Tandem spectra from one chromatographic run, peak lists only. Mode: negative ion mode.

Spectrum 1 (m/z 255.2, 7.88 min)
[
255.2, 10000
]

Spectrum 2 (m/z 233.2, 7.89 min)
[
233.2, 10000
]

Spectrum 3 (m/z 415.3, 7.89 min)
[
415.3, 10000
]

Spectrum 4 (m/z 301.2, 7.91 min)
[
255.2, 10000
257.2, 3635
301.2, 6089
]

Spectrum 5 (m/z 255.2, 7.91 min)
[
255.2, 10000
]

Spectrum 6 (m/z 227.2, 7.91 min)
[
188.9, 950
227.2, 10000
]

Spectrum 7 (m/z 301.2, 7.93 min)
[
121.1, 4556
135.1, 1990
135.1, 6387
203.2, 2251
230.2, 3926
255.2, 3508
257.2, 3142
301.2, 10000
]

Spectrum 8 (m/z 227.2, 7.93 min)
[
211.5, 192
227.2, 10000
]

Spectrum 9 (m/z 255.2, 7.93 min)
[
116.9, 894
255.2, 10000
]

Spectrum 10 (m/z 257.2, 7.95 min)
[
215.1, 10000
]

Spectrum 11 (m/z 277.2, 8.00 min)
[
277.2, 10000
]

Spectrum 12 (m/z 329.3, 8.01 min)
[
311.3, 626
312.3, 612
329.3, 10000
]

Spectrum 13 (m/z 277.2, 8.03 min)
[
221.2, 2510
277.2, 10000
]

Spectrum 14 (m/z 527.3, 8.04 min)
[
126.9, 10000
]

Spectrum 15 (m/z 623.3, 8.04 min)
[
126.9, 10000
179.1, 2937
293.2, 2588
443.4, 4614
444.4, 3635
]

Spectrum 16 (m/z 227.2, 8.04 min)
[
126.9, 164
227.2, 10000
]

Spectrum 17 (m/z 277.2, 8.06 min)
[
205.2, 2000
277.2, 10000
]

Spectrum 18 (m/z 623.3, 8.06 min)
[
126.9, 6875
255.2, 6069
443.4, 10000
]

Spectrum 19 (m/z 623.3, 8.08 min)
[
126.9, 10000
255.2, 4900
443.4, 3899
]

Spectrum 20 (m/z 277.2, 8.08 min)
[
277.2, 10000
]

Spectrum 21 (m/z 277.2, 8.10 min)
[
277.2, 10000
]

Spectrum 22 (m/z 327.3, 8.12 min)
[
221.2, 1343
327.3, 10000
]

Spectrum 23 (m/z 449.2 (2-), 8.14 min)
[
126.9, 2117
447.3, 2805
449.3, 10000
]

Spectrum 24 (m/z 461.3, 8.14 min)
[
116.9, 1011
126.9, 1127
461.3, 966
461.3, 10000
]

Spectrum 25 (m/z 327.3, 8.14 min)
[
311.3, 2098
327.3, 10000
]

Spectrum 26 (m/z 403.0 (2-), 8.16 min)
[
114.9, 5547
383.0, 8218
384.0, 5684
385.0, 6304
403.0, 8149
410.3, 3425
653.1, 5068
676.1, 3904
689.1, 10000
690.1, 4932
]

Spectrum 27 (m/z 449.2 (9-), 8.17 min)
[
227.2, 1589
363.2, 1589
447.3, 2092
449.3, 10000
]

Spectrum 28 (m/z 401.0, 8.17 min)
[
114.9, 10000
]

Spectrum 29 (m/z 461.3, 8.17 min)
[
126.9, 2098
461.3, 10000
]

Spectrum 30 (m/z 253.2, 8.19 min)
[
168.1, 492
253.2, 630
253.2, 10000
]

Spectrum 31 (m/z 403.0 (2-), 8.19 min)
[
384.5, 8398
385.0, 10000
403.0, 4351
405.2, 2976
405.3, 7021
655.1, 5039
687.1, 4961
687.1, 3206
691.1, 4961
773.0, 3740
]

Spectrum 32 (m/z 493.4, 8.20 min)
[
126.9, 1161
255.2, 3604
493.4, 10000
]

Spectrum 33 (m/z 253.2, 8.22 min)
[
253.2, 10000
]

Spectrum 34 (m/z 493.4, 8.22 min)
[
253.1, 1274
255.2, 4832
256.2, 3630
493.3, 2235
493.4, 10000
]

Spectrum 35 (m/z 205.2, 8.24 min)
[
189.1, 627
204.8, 239
205.2, 10000
]

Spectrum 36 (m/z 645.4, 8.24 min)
[
118.9, 1860
126.9, 3721
153.1, 6230
171.1, 2883
235.1, 2465
255.2, 10000
256.2, 2047
336.2, 2094
]

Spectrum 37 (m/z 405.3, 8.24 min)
[
389.3, 8877
405.3, 10000
]

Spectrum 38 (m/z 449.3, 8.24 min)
[
449.3, 10000
]

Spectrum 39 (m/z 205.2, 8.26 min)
[
189.1, 136
205.2, 10000
]

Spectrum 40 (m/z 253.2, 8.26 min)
[
235.2, 226
253.2, 10000
]

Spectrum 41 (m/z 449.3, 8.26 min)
[
361.2, 515
449.3, 794
449.3, 10000
]

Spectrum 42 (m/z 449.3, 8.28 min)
[
363.2, 357
364.2, 323
449.3, 10000
449.4, 368
]

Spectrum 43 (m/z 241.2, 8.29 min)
[
241.2, 10000
]

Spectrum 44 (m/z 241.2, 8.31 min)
[
241.2, 10000
]

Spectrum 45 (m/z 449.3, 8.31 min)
[
306.2, 187
449.3, 236
449.3, 10000
]

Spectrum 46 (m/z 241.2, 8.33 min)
[
241.2, 10000
]

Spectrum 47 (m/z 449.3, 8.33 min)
[
449.3, 407
449.3, 10000
]

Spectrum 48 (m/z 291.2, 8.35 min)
[
291.2, 10000
]

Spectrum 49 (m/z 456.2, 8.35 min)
[
409.3, 10000
]

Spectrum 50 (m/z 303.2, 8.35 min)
[
219.1, 9116
242.2, 3725
256.2, 3823
289.2, 10000
303.2, 7152
]

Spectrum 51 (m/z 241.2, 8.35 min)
[
241.2, 10000
]

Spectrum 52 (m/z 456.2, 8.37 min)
[
126.9, 10000
]

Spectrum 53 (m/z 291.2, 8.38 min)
[
291.2, 10000
]

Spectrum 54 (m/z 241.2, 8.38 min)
[
241.2, 10000
]

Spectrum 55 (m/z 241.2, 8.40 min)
[
241.2, 10000
]

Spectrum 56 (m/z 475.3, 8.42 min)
[
474.4, 521
475.3, 10000
]

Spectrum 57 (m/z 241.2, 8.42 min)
[
205.1, 254
241.2, 10000
]

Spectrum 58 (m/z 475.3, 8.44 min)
[
474.4, 1306
475.3, 667
475.3, 10000
475.4, 709
]

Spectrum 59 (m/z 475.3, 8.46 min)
[
472.9, 795
473.4, 963
475.3, 10000
]

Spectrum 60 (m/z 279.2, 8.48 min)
[
198.9, 901
279.2, 10000
]

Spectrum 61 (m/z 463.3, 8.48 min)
[
126.9, 1517
303.2, 1411
463.3, 10000
]

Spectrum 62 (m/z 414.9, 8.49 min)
[
126.9, 10000
414.9, 8457
]

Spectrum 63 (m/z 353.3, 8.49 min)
[
335.3, 1006
353.3, 10000
]

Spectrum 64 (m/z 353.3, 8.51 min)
[
353.3, 10000
]

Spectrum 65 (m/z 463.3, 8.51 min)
[
126.9, 865
301.2, 1466
463.3, 10000
]

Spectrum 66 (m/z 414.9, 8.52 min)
[
126.9, 8130
414.9, 10000
]

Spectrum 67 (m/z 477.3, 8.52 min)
[
408.1, 833
419.3, 582
475.3, 1273
477.3, 10000
]

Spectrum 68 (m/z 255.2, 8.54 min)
[
132.9, 1349
255.2, 10000
]

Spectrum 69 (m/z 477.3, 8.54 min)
[
476.4, 2610
477.3, 10000
]

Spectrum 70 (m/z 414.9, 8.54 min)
[
126.9, 10000
371.3, 1533
414.9, 5464
]

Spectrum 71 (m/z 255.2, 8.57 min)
[
254.2, 2166
255.2, 10000
]

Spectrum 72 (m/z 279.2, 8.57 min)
[
118.6, 327
279.2, 10000
]

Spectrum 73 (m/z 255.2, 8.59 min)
[
254.2, 1663
255.2, 10000
]

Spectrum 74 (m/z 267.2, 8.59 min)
[
267.2, 10000
]

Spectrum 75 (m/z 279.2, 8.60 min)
[
279.2, 10000
]

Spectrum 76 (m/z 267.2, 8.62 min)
[
206.2, 3054
267.2, 10000
]

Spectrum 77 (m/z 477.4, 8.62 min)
[
475.3, 1111
477.3, 3438
477.4, 10000
]

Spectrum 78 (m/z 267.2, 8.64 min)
[
267.2, 10000
]

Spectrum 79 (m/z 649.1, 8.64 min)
[
115.0, 5566
126.9, 2020
126.9, 1823
255.2, 10000
303.2, 2069
647.1, 5518
649.1, 7734
]

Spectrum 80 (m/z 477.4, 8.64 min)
[
264.8, 880
477.3, 3198
477.3, 1416
477.4, 10000
]

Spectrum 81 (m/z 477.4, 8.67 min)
[
477.3, 8042
477.4, 10000
]

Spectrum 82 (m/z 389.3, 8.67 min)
[
329.3, 10000
]

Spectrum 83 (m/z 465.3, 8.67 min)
[
126.9, 1036
189.6, 463
389.3, 2634
407.3, 7949
465.3, 10000
]

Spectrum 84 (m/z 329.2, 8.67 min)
[
313.3, 2228
329.3, 10000
]

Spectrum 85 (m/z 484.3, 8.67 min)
[
189.0, 1707
255.2, 1108
312.3, 10000
313.3, 1227
]

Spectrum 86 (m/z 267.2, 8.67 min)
[
267.2, 10000
]

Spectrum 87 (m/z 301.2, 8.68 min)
[
241.2, 1873
301.2, 10000
]

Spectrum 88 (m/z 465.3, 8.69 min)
[
126.9, 431
246.5, 153
323.7, 148
389.3, 970
403.3, 103
405.3, 103
407.2, 96
407.3, 1428
465.3, 325
465.3, 10000
]

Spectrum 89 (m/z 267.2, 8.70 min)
[
267.2, 10000
]

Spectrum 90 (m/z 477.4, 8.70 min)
[
476.4, 207
477.2, 257
477.3, 7339
477.4, 10000
]

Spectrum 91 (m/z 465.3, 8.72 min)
[
126.9, 490
389.3, 748
407.3, 1250
463.3, 110
465.3, 10000
]

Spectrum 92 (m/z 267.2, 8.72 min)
[
126.9, 515
267.2, 10000
]

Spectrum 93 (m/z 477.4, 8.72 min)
[
126.9, 308
298.3, 352
477.3, 7314
477.4, 10000
]

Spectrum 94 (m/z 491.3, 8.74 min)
[
490.3, 2047
491.3, 10000
491.3, 4380
]

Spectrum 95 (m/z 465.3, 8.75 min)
[
126.9, 1637
383.3, 209
387.3, 225
389.3, 1648
407.3, 3591
465.3, 269
465.3, 10000
]

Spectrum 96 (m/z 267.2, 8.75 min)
[
210.3, 533
267.2, 10000
]

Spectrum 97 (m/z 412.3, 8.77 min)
[
224.9, 10000
]

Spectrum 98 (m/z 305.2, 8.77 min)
[
203.1, 1134
219.1, 10000
220.1, 2177
289.2, 9771
290.2, 1921
305.2, 7129
305.3, 3311
]

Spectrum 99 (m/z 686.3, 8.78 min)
[
119.0, 10000
126.9, 9819
221.2, 7271
395.2, 8364
449.2, 9453
686.4, 8364
]

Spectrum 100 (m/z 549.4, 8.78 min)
[
126.9, 1890
229.2, 10000
230.2, 1843
319.2, 2720
549.1, 1797
549.4, 2856
]

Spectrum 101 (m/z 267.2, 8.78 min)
[
267.2, 10000
]

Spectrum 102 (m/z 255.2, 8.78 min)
[
255.2, 10000
]

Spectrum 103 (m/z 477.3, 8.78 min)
[
432.3, 840
477.3, 5532
477.3, 10000
477.4, 8848
]

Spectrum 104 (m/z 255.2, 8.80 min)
[
255.2, 10000
]

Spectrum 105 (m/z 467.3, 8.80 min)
[
188.8, 480
280.0, 511
389.3, 4375
390.3, 811
407.3, 10000
408.3, 3213
409.2, 490
409.3, 951
465.3, 861
467.3, 2573
]

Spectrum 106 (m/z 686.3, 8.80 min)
[
126.9, 10000
179.1, 7632
255.2, 9604
312.3, 5791
684.4, 8027
]

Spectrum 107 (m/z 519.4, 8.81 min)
[
473.4, 10000
]

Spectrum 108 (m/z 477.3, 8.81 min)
[
179.0, 916
477.3, 8047
477.4, 10000
]

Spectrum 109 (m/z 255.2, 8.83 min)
[
150.0, 473
255.2, 10000
]

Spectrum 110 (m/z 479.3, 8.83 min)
[
126.9, 404
477.3, 565
477.4, 517
479.3, 10000
]

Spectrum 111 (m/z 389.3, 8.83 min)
[
329.3, 10000
]

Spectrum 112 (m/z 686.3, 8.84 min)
[
108.5, 3096
123.1, 4602
167.1, 5396
255.2, 10000
312.3, 4126
313.3, 3650
395.2, 4207
403.2, 4207
559.4, 3650
641.4, 3809
]

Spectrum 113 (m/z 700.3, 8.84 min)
[
126.9, 1097
149.1, 2002
167.1, 10000
255.2, 6167
256.2, 1118
312.3, 1880
403.2, 2520
491.3, 1525
641.4, 7051
642.4, 1250
]

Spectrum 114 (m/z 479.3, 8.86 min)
[
477.3, 550
477.4, 357
479.3, 321
479.3, 10000
]

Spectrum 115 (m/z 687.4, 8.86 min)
[
126.9, 1660
149.1, 2632
167.1, 2267
169.1, 1943
253.1, 3076
255.2, 10000
256.2, 1863
403.2, 2834
641.4, 4495
641.6, 2834
]

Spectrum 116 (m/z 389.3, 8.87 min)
[
329.3, 10000
]

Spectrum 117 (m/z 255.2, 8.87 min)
[
255.2, 10000
]

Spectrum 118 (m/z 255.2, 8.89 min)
[
237.2, 84
255.2, 10000
]

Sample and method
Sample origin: Asparagopsis taxiformis
Instrument: Bruker timsTOF
Material: gametophyte thalli
Sampling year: 2023
Time: Summer
Sample: site: Shikmona; fractiontype: H'
Title: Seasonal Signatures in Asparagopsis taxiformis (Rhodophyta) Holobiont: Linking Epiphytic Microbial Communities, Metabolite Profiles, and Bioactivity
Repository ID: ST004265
